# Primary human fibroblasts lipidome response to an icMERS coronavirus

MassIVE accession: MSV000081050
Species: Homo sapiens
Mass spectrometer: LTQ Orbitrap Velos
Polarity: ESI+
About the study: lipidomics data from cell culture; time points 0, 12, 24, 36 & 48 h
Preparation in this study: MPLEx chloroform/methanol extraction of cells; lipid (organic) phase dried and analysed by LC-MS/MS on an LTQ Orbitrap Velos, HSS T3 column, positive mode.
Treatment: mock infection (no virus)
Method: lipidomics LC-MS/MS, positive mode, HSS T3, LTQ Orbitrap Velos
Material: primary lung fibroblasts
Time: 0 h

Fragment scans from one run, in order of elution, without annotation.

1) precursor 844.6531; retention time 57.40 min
peak 184.0444 25
peak 562.5328 6
peak 588.5242 5
peak 658.8455 5
peak 659.7755 89
peak 661.7328 10
peak 703.7515 29
peak 784.9023 13
peak 785.7119 70
peak 786.8424 100
peak 801.7468 5
peak 826.7743 21

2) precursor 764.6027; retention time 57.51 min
peak 124.9999 7
peak 184.0735 100
peak 185.0770 40
peak 186.0777 45
peak 187.0812 9

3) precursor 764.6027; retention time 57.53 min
peak 183.9780 64
peak 184.9851 30
peak 185.9665 29
peak 187.0190 7
peak 378.2706 100
peak 387.3070 43
peak 404.3369 16
peak 746.6504 18

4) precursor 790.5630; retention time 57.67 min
peak 184.0195 100
peak 185.0246 38
peak 186.0345 26
peak 187.0633 5
peak 404.3929 5
peak 605.6803 85
peak 649.6575 64
peak 731.6465 37
peak 747.6573 57

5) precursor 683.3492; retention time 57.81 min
peak 291.3151 14
peak 309.2703 100
peak 340.0101 29
peak 665.5567 17
peak 666.3682 60

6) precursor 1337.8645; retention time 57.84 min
peak 357.2507 9
peak 552.6108 13
peak 606.5506 13
peak 746.3132 18
peak 750.6863 8
peak 761.1236 6
peak 761.8022 12
peak 774.8695 30
peak 782.7855 41
peak 783.7051 10
peak 786.7056 92
peak 798.8629 19
peak 808.7805 42
peak 810.7262 5
peak 833.9386 24
peak 954.8691 21
peak 969.8409 66
peak 970.9536 22
peak 971.6474 44
peak 1014.0966 31
peak 1055.7787 20
peak 1069.8125 6
peak 1117.0096 100
peak 1132.1193 23
peak 1134.0306 12
peak 1134.9673 36
peak 1135.6532 10
peak 1176.0188 37
peak 1185.8966 45
peak 1194.1259 28
peak 1197.8505 20
peak 1219.0807 20
peak 1228.5277 15
peak 1241.3459 51
peak 1319.9861 32
peak 1321.2233 19

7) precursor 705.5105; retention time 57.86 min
peak 183.9712 100
peak 185.0875 11
peak 564.7090 4
peak 647.5901 11
peak 686.9300 7
peak 687.7331 17

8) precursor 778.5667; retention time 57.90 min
peak 385.3759 20
peak 386.3499 36
peak 387.3442 18
peak 389.3960 15
peak 390.3701 36
peak 392.3844 76
peak 393.3606 100
peak 394.3358 42
peak 637.5801 7
peak 759.7224 15
peak 760.7127 28

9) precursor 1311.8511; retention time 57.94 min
peak 490.2751 8
peak 525.7156 19
peak 604.7686 50
peak 699.5391 9
peak 744.6627 9
peak 760.6536 33
peak 768.6568 9
peak 772.0368 10
peak 782.6547 72
peak 787.8261 25
peak 842.8335 11
peak 849.6675 6
peak 861.7416 8
peak 971.7869 5
peak 988.0768 26
peak 1008.5984 10
peak 1029.6877 40
peak 1037.9268 12
peak 1055.5671 14
peak 1075.0881 12
peak 1084.2429 13
peak 1090.8790 30
peak 1107.6697 6
peak 1132.1168 16
peak 1240.2639 6
peak 1266.0264 18
peak 1294.0905 100

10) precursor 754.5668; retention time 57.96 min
peak 266.2926 4
peak 267.3220 4
peak 364.3479 79
peak 365.3442 100
peak 366.3418 50
peak 389.3980 26
peak 390.4089 52
peak 391.4082 39
peak 613.6902 26
peak 694.7197 4
peak 695.7050 18
peak 711.6431 26
peak 735.7657 5
peak 736.7281 29

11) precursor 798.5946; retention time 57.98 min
peak 184.0362 18
peak 414.3540 5
peak 657.6870 18
peak 675.6890 10
peak 739.6483 10
peak 755.6628 100

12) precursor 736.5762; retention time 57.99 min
peak 184.0736 100
peak 185.0771 26
peak 186.0779 11
peak 736.5699 6
